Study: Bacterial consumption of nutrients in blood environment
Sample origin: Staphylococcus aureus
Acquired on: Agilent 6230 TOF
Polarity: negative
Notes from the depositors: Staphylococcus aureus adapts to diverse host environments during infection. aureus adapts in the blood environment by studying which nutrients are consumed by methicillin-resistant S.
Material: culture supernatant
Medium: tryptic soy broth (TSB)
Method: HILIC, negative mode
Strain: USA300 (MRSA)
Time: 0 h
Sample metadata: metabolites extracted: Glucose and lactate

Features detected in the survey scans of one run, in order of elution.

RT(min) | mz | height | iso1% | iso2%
1.57 | 185.992 | 2.4e4 | - | -
1.57 | 344.113 | 2.3e4 | - | -
1.57 | 437.132 | 2.3e4 | - | -
1.57 | 245.074 | 2.2e4 | - | -
1.57 | 507.172 | 2.1e4 | - | -
1.57 | 151.007 | 1.8e4 | - | -
1.57 | 290.093 | 1.7e4 | - | -
1.57 | 122.975 | 1.6e4 | - | -
1.57 | 493.168 | 1.5e4 | - | -
1.57 | 171.003 | 1.4e4 | - | -
1.58 | 407.162 | 5.6e4 | - | -
1.58 | 536.207 | 5.4e4 | - | -
1.58 | 484.108 | 5.4e4 | - | -
1.58 | 393.141 | 4.9e4 | - | -
1.58 | 566.184 | 4.8e4 | - | -
1.58 | 687.268 | 4.2e4 | - | -
1.58 | 285.071 | 3.8e4 | - | -
1.58 | 406.138 | 3.7e4 | - | -
1.58 | 182.997 | 3.7e4 | - | -
1.58 | 394.122 | 3.2e4 | - | -
1.58 | 567.198 | 2.3e4 | - | -
1.58 | 368.097 | 2.0e4 | - | -
1.58 | 183.974 | 2.0e4 | - | -
1.58 | 553.288 | 1.8e4 | - | -
1.58 | 638.226 | 1.3e4 | - | -
1.58 | 324.088 | 1.2e4 | - | -
1.58 | 510.178 | 1.2e4 | - | -
1.58 | 565.180 | 1.2e4 | - | -
1.60 | 367.082 | 3.7e4 | - | -
1.60 | 244.059 | 3.2e4 | - | -
1.60 | 420.072 | 2.9e4 | 43 | -
1.60 | 329.019 | 2.7e4 | - | -
1.60 | 275.016 | 2.6e4 | - | -
1.60 | 613.152 | 2.3e4 | - | -
1.60 | 184.016 | 2.1e4 | - | -
1.60 | 312.158 | 1.1e4 | - | -
1.60 | 354.065 | 9.5e3 | - | -
1.62 | 428.094 | 5.6e4 | - | -
1.62 | 350.129 | 5.4e4 | - | -
1.62 | 486.105 | 3.7e4 | - | -
1.62 | 455.031 | 3.0e4 | - | -
1.62 | 449.136 | 2.7e4 | - | -
1.62 | 446.095 | 2.4e4 | - | -
1.62 | 288.977 | 2.3e4 | - | -
1.62 | 137.970 | 1.8e4 | - | -
1.62 | 140.931 | 1.5e4 | - | -
1.62 | 513.149 | 1.4e4 | - | -
1.63 | 225.007 | 5.2e4 | - | -
1.63 | 321.022 | 4.3e4 | - | -
1.63 | 571.134 | 3.8e4 | - | -
1.63 | 336.991 | 3.5e4 | - | -
1.63 | 551.151 | 3.4e4 | - | -
1.63 | 212.910 | 3.2e4 | - | -
1.63 | 511.154 | 2.7e4 | - | -
1.63 | 302.027 | 2.6e4 | - | -
1.63 | 137.891 | 2.5e4 | - | -
1.63 | 195.992 | 2.2e4 | - | -
1.63 | 574.126 | 2.0e4 | - | -
1.63 | 361.041 | 1.9e4 | - | -
1.63 | 543.151 | 1.6e4 | - | -
1.63 | 130.956 | 1.4e4 | - | -
1.63 | 682.235 | 1.2e4 | - | -
1.63 | 449.054 | 1.2e4 | - | -
1.63 | 549.225 | 1.1e4 | - | -
1.63 | 656.208 | 8.1e3 | - | -
1.65 | 178.839 | 3.5e4 | - | -
1.65 | 233.946 | 2.6e4 | - | -
1.65 | 414.092 | 2.2e4 | - | -
1.65 | 510.858 | 2.1e4 | - | -
1.65 | 707.263 | 2.0e4 | - | -
1.65 | 630.816 | 2.0e4 | - | -
1.65 | 159.964 | 1.8e4 | - | -
1.65 | 532.840 | 1.5e4 | - | -
1.65 | 294.926 | 1.5e4 | - | -
1.65 | 601.180 | 1.4e4 | - | -
1.65 | 435.045 | 1.3e4 | - | -
1.65 | 658.167 | 1.3e4 | - | -
1.65 | 154.965 | 1.1e4 | - | -
1.65 | 624.227 | 8.9e3 | - | -
1.65 | 254.910 | 8.4e3 | - | -
1.65 | 831.267 | 7.5e3 | - | -
1.67 | 573.103 | 3.7e4 | - | -
1.67 | 494.097 | 3.3e4 | - | -
1.67 | 187.008 | 2.9e4 | - | -
1.67 | 225.085 | 2.6e4 | - | -
1.67 | 314.904 | 2.5e4 | - | -
1.67 | 176.934 | 2.0e4 | - | -
1.67 | 1017.973 | 1.6e4 | - | -
1.67 | 180.838 | 1.5e4 | - | -
1.67 | 790.926 | 1.4e4 | - | -
1.67 | 335.961 | 1.4e4 | - | -
1.67 | 670.969 | 1.3e4 | - | -
1.67 | 490.120 | 1.2e4 | - | -
1.67 | 393.119 | 1.0e4 | - | -
1.67 | 1158.992 | 1.0e4 | - | -
1.67 | 221.030 | 9.7e3 | - | -
1.67 | 843.249 | 9.6e3 | - | -
1.67 | 669.207 | 9.4e3 | - | -
1.67 | 434.863 | 9.2e3 | - | -
1.67 | 216.929 | 9.0e3 | - | -
1.67 | 654.230 | 8.6e3 | - | -
1.68 | 572.990 | 5.3e4 | - | -
1.68 | 555.177 | 4.9e4 | - | -
1.68 | 495.142 | 3.8e4 | - | -
1.68 | 558.974 | 3.6e4 | - | -
1.68 | 278.985 | 3.3e4 | - | -
1.68 | 360.034 | 3.0e4 | - | -
1.68 | 224.027 | 2.7e4 | - | -
1.68 | 381.060 | 2.5e4 | - | -
1.68 | 540.207 | 2.3e4 | - | -
1.68 | 1056.933 | 1.6e4 | - | -
1.68 | 656.951 | 1.6e4 | - | -
1.68 | 499.125 | 1.5e4 | - | -
1.68 | 692.949 | 1.4e4 | - | -
1.68 | 283.037 | 1.3e4 | - | -
1.68 | 678.934 | 1.2e4 | - | -
1.68 | 569.244 | 1.2e4 | - | -
1.68 | 260.987 | 1.2e4 | - | -
1.68 | 776.910 | 1.2e4 | - | -
1.68 | 245.017 | 1.0e4 | - | -
1.68 | 252.904 | 9.9e3 | - | -
1.68 | 156.924 | 9.7e3 | - | -
1.70 | 456.112 | 5.5e4 | - | -
1.70 | 1055.884 | 5.2e4 | - | -
1.70 | 345.043 | 5.1e4 | - | -
1.70 | 475.014 | 2.7e4 | - | -
1.70 | 380.041 | 2.4e4 | - | -
1.70 | 375.051 | 2.2e4 | - | -
1.70 | 497.133 | 2.0e4 | - | -
1.70 | 1057.886 | 2.0e4 | - | -
1.70 | 703.227 | 1.7e4 | 44 | -
1.70 | 717.241 | 1.5e4 | - | -
1.70 | 569.169 | 1.4e4 | - | -
1.70 | 733.099 | 1.2e4 | - | -
1.70 | 594.977 | 1.0e4 | - | -
1.70 | 837.397 | 9.1e3 | - | -
1.70 | 568.174 | 8.9e3 | - | -
1.70 | 578.205 | 8.6e3 | - | -
1.72 | 719.082 | 2.3e4 | - | -
1.72 | 460.998 | 2.1e4 | - | -
1.72 | 377.040 | 2.0e4 | - | -
1.72 | 363.022 | 2.0e4 | - | -
1.72 | 394.057 | 1.7e4 | - | -
1.72 | 567.154 | 1.6e4 | - | -
1.72 | 685.299 | 1.6e4 | - | -
1.72 | 705.064 | 1.3e4 | - | -
1.72 | 839.042 | 1.2e4 | - | -
1.72 | 372.098 | 9.9e3 | - | -
1.72 | 581.164 | 9.8e3 | - | -
1.72 | 580.957 | 9.0e3 | - | -
1.73 | 315.037 | 3.2e4 | - | -
1.73 | 154.927 | 2.7e4 | - | -
1.73 | 209.807 | 2.0e4 | - | -
1.73 | 316.034 | 2.0e4 | - | -
1.73 | 537.140 | 1.9e4 | - | -
1.73 | 621.106 | 1.9e4 | - | -
1.73 | 207.810 | 1.7e4 | - | -
1.73 | 630.194 | 1.1e4 | - | -
1.75 | 423.127 | 4.4e4 | 25 | -
1.75 | 437.141 | 4.1e4 | - | -
1.75 | 153.867 | 3.4e4 | - | -
1.75 | 465.175 | 3.1e4 | - | -
1.75 | 301.021 | 2.5e4 | - | -
1.75 | 187.012 | 2.4e4 | - | -
1.75 | 155.864 | 2.4e4 | - | -
1.75 | 336.050 | 2.2e4 | - | -
1.75 | 259.080 | 2.2e4 | - | -
1.75 | 715.278 | 2.1e4 | 38 | -
1.75 | 433.183 | 2.1e4 | - | -
1.75 | 342.161 | 2.0e4 | - | -
1.75 | 466.156 | 1.8e4 | - | -
1.75 | 151.025 | 1.8e4 | - | -
1.75 | 193.067 | 1.7e4 | - | -
1.75 | 597.285 | 1.6e4 | 45 | -
1.75 | 211.804 | 1.2e4 | - | -
1.75 | 189.001 | 8.1e3 | - | -
1.77 | 457.166 | 4.8e4 | - | -
1.77 | 478.208 | 4.0e4 | - | -
1.77 | 431.177 | 3.5e4 | - | -
1.77 | 255.056 | 3.1e4 | - | -
1.77 | 491.177 | 3.1e4 | - | -
1.77 | 175.837 | 1.9e4 | - | -
1.77 | 287.002 | 1.9e4 | - | -
1.77 | 162.838 | 1.7e4 | - | -
1.77 | 346.112 | 1.2e4 | - | -
1.77 | 164.834 | 6.4e3 | - | -
1.78 | 217.079 | 5.1e4 | - | -
1.78 | 508.215 | 4.6e4 | - | -
1.78 | 185.021 | 4.2e4 | - | -
1.78 | 417.160 | 3.5e4 | - | -
1.78 | 298.138 | 3.0e4 | - | -
1.78 | 351.107 | 2.2e4 | - | -
1.78 | 201.801 | 2.0e4 | - | -
1.78 | 259.028 | 2.0e4 | - | -
1.78 | 239.046 | 1.8e4 | - | -
1.78 | 160.841 | 1.7e4 | - | -
1.78 | 627.295 | 1.6e4 | - | -
1.78 | 490.173 | 1.2e4 | - | -
1.80 | 322.098 | 4.2e4 | - | -
1.80 | 429.160 | 4.1e4 | - | -
1.80 | 1053.871 | 3.0e4 | - | -
1.80 | 374.146 | 2.5e4 | - | -
1.80 | 290.087 | 2.4e4 | - | -
1.80 | 449.177 | 2.3e4 | - | -
1.80 | 796.311 | 1.9e4 | - | -
1.80 | 462.027 | 1.6e4 | - | -
1.80 | 601.255 | 1.2e4 | - | -
1.80 | 284.121 | 9.1e3 | - | -
1.82 | 194.012 | 2.4e4 | - | -
1.82 | 221.033 | 9.0e3 | - | -
1.83 | 404.996 | 5.6e4 | - | -
1.83 | 935.339 | 5.4e4 | 46 | -
1.83 | 94.980 | 4.9e4 | - | -
1.83 | 620.930 | 4.4e4 | - | -
1.83 | 844.241 | 3.9e4 | - | -
1.83 | 599.125 | 3.6e4 | - | -
1.83 | 759.224 | 3.1e4 | - | -
1.83 | 330.049 | 3.0e4 | - | -
1.83 | 382.100 | 2.9e4 | - | -
1.83 | 856.226 | 2.8e4 | 40 | -
1.83 | 882.280 | 1.9e4 | - | -
1.83 | 605.167 | 1.3e4 | - | -
1.83 | 1022.369 | 1.1e4 | - | -
1.83 | 954.350 | 1.1e4 | - | -
1.83 | 300.042 | 1.1e4 | - | -
1.85 | 686.174 | 4.0e4 | - | -
1.85 | 396.034 | 3.4e4 | - | -
1.85 | 480.079 | 2.1e4 | - | -
1.85 | 494.096 | 1.7e4 | - | -
1.85 | 476.107 | 1.1e4 | - | -
1.87 | 360.033 | 4.1e4 | - | -
1.87 | 992.267 | 4.0e4 | 46 | -
1.87 | 698.227 | 3.4e4 | 43 | -
1.87 | 115.920 | 2.5e4 | - | -
1.87 | 1065.925 | 2.3e4 | 40 | -
1.87 | 1017.972 | 2.3e4 | - | -
1.87 | 541.156 | 2.2e4 | - | -
1.87 | 142.928 | 2.2e4 | - | -
1.87 | 487.124 | 2.1e4 | - | -
1.87 | 511.162 | 2.0e4 | - | -
1.87 | 585.105 | 2.0e4 | - | -
1.87 | 383.099 | 1.8e4 | - | -
1.87 | 444.089 | 1.7e4 | - | -
1.87 | 436.148 | 1.6e4 | - | -
1.87 | 670.173 | 1.5e4 | - | -
1.87 | 613.145 | 1.4e4 | - | -
1.87 | 566.212 | 1.3e4 | - | -
1.87 | 474.107 | 1.3e4 | - | -
1.87 | 658.173 | 1.2e4 | - | -
1.87 | 796.209 | 1.1e4 | - | -
1.87 | 168.981 | 1.1e4 | - | -
1.87 | 742.038 | 1.0e4 | - | -
1.87 | 601.172 | 9.1e3 | - | -
1.87 | 1112.225 | 8.3e3 | - | -
1.87 | 460.102 | 7.4e3 | - | -
1.87 | 136.974 | 7.1e3 | - | -
1.87 | 626.211 | 6.8e3 | - | -
1.87 | 614.157 | 6.8e3 | - | -
1.87 | 738.219 | 6.8e3 | - | -
1.88 | 325.045 | 5.5e4 | 13 | -
1.88 | 442.095 | 3.1e4 | - | -
1.88 | 568.163 | 2.5e4 | - | -
1.88 | 733.236 | 2.4e4 | 37 | 32
1.88 | 1090.243 | 2.3e4 | 47 | -
1.88 | 166.965 | 1.4e4 | - | -
1.88 | 407.132 | 1.3e4 | - | -
1.88 | 423.027 | 1.2e4 | - | -
1.88 | 505.244 | 1.0e4 | - | -
1.88 | 635.255 | 9.5e3 | - | -
1.88 | 491.229 | 8.9e3 | - | -
1.88 | 398.070 | 8.8e3 | - | -
1.88 | 272.923 | 8.4e3 | - | -
1.88 | 262.056 | 8.3e3 | - | -
1.88 | 458.013 | 8.1e3 | - | -
1.88 | 1014.141 | 6.9e3 | - | -
1.88 | 284.037 | 6.7e3 | - | -
1.90 | 409.145 | 4.5e4 | 22 | -
1.90 | 238.986 | 3.7e4 | - | -
1.90 | 501.138 | 2.2e4 | - | -
1.90 | 642.971 | 1.9e4 | - | -
1.90 | 544.995 | 1.9e4 | - | -
1.90 | 375.109 | 1.4e4 | - | -
1.90 | 573.146 | 1.2e4 | - | -
1.90 | 439.121 | 1.1e4 | - | -
1.90 | 571.137 | 7.4e3 | - | -
1.90 | 349.049 | 7.3e3 | - | -
1.90 | 171.010 | 6.7e3 | - | -
1.92 | 114.933 | 3.4e4 | - | -
1.92 | 265.058 | 2.9e4 | - | -
1.92 | 1056.964 | 1.6e4 | - | -
1.92 | 133.923 | 1.5e4 | - | -
1.92 | 1158.987 | 1.4e4 | 38 | -
1.92 | 267.058 | 1.2e4 | - | -
1.92 | 557.136 | 1.1e4 | - | -
1.92 | 366.061 | 1.1e4 | - | -
1.92 | 116.926 | 8.3e3 | - | -
1.92 | 702.177 | 7.7e3 | - | -
1.92 | 620.172 | 7.4e3 | - | -
1.93 | 283.032 | 4.6e4 | - | -
1.93 | 388.063 | 4.3e4 | - | -
1.93 | 343.028 | 4.0e4 | 20 | -
1.93 | 510.087 | 3.4e4 | - | -
1.93 | 381.012 | 3.3e4 | 11 | -
1.93 | 294.028 | 2.6e4 | - | -
1.93 | 565.188 | 2.6e4 | - | -
1.93 | 647.063 | 2.1e4 | - | -
1.93 | 459.170 | 2.0e4 | - | -
1.93 | 212.910 | 1.9e4 | - | -
1.93 | 352.889 | 1.3e4 | - | -
1.93 | 146.923 | 1.2e4 | - | -
1.93 | 185.055 | 1.1e4 | - | -
1.93 | 197.893 | 1.0e4 | - | -
1.93 | 196.053 | 8.6e3 | - | -
1.93 | 135.028 | 8.0e3 | - | -
1.93 | 447.019 | 7.6e3 | - | -
1.93 | 113.934 | 7.5e3 | - | -
1.93 | 130.930 | 7.1e3 | - | -
1.93 | 290.084 | 7.0e3 | - | -
1.93 | 498.159 | 6.8e3 | - | -
1.95 | 456.101 | 5.3e4 | - | -
1.95 | 523.012 | 3.7e4 | - | -
1.95 | 455.086 | 2.3e4 | - | -
1.95 | 497.162 | 1.9e4 | - | -
1.95 | 889.069 | 1.8e4 | 29 | -
1.95 | 454.110 | 1.7e4 | - | -
1.95 | 683.287 | 1.4e4 | - | -
1.95 | 463.086 | 1.1e4 | - | -
1.95 | 723.277 | 8.2e3 | - | -
1.95 | 365.044 | 7.2e3 | - | -
1.95 | 748.142 | 6.5e3 | - | -
1.97 | 671.135 | 5.2e4 | 32 | -
1.97 | 1125.340 | 4.1e4 | 54 | 19
1.97 | 987.046 | 2.7e4 | 28 | -
1.97 | 517.133 | 2.6e4 | 32 | -
1.97 | 423.159 | 2.4e4 | 25 | -
1.97 | 567.146 | 2.3e4 | - | -
1.97 | 602.197 | 1.9e4 | 33 | -
1.97 | 334.878 | 1.4e4 | - | -
1.97 | 329.011 | 1.4e4 | - | -
1.97 | 254.912 | 1.3e4 | - | -
1.97 | 1027.363 | 1.3e4 | 47 | -
1.97 | 437.047 | 1.2e4 | - | -
1.97 | 252.952 | 1.1e4 | - | -
1.97 | 445.156 | 1.0e4 | - | -
1.97 | 624.208 | 1.0e4 | - | -
1.97 | 656.210 | 8.4e3 | - | -
1.97 | 416.110 | 8.2e3 | - | -
1.97 | 282.962 | 7.2e3 | - | -
1.98 | 1005.381 | 5.5e4 | 46 | 16
1.98 | 323.061 | 9.4e3 | - | -
1.98 | 432.856 | 6.7e3 | - | -
2.00 | 187.000 | 3.1e4 | - | -
2.00 | 891.386 | 1.2e4 | 52 | -
2.00 | 669.270 | 1.0e4 | 44 | -
2.02 | 747.129 | 3.4e4 | - | -
2.02 | 431.141 | 9.2e3 | - | -
2.02 | 216.067 | 7.3e3 | - | -
2.03 | 233.946 | 3.6e4 | - | -
2.03 | 527.173 | 2.2e4 | 28 | -
2.03 | 965.064 | 2.0e4 | - | -
2.03 | 1085.023 | 1.9e4 | 27 | 21
2.03 | 368.085 | 8.9e3 | - | -
2.05 | 466.063 | 1.3e4 | - | -
2.05 | 469.099 | 1.1e4 | - | -
2.05 | 1183.001 | 7.0e3 | 36 | -
2.05 | 1038.002 | 6.9e3 | - | -
2.08 | 530.979 | 2.3e4 | 14 | -
2.08 | 606.974 | 1.1e4 | - | -
2.08 | 725.241 | 1.1e4 | - | -
2.08 | 749.299 | 8.1e3 | 35 | -
2.10 | 726.934 | 7.9e3 | - | -
2.12 | 628.956 | 4.2e4 | 13 | 8
2.12 | 442.086 | 3.5e4 | 21 | -
2.12 | 571.129 | 1.3e4 | 30 | -
2.12 | 846.893 | 8.3e3 | - | -
2.13 | 453.137 | 3.9e4 | 21 | -
2.13 | 777.241 | 1.1e4 | 39 | -
2.15 | 582.182 | 1.9e4 | - | -
2.15 | 489.184 | 1.7e4 | 31 | -
2.15 | 521.106 | 8.5e3 | - | -
2.15 | 587.162 | 6.5e3 | - | -
2.17 | 566.220 | 1.2e4 | - | -
2.17 | 1021.608 | 8.2e3 | - | -
2.17 | 250.969 | 7.4e3 | - | -
2.18 | 483.147 | 1.7e4 | 24 | -
2.18 | 638.940 | 1.4e4 | - | -
2.18 | 635.177 | 9.5e3 | - | -
2.20 | 608.835 | 2.6e4 | - | -
2.20 | 513.157 | 1.9e4 | - | -
2.20 | 632.792 | 7.3e3 | - | -
2.22 | 518.981 | 1.5e4 | 18 | -
2.23 | 550.083 | 5.3e4 | - | -
2.23 | 586.853 | 2.5e4 | - | -
2.23 | 768.018 | 2.4e4 | - | -
2.23 | 565.131 | 2.0e4 | 23 | -
2.23 | 670.041 | 1.4e4 | - | -
2.23 | 354.124 | 1.1e4 | - | -
2.23 | 612.800 | 8.3e3 | - | -
2.23 | 985.956 | 6.7e3 | - | -
2.23 | 887.976 | 6.4e3 | - | -
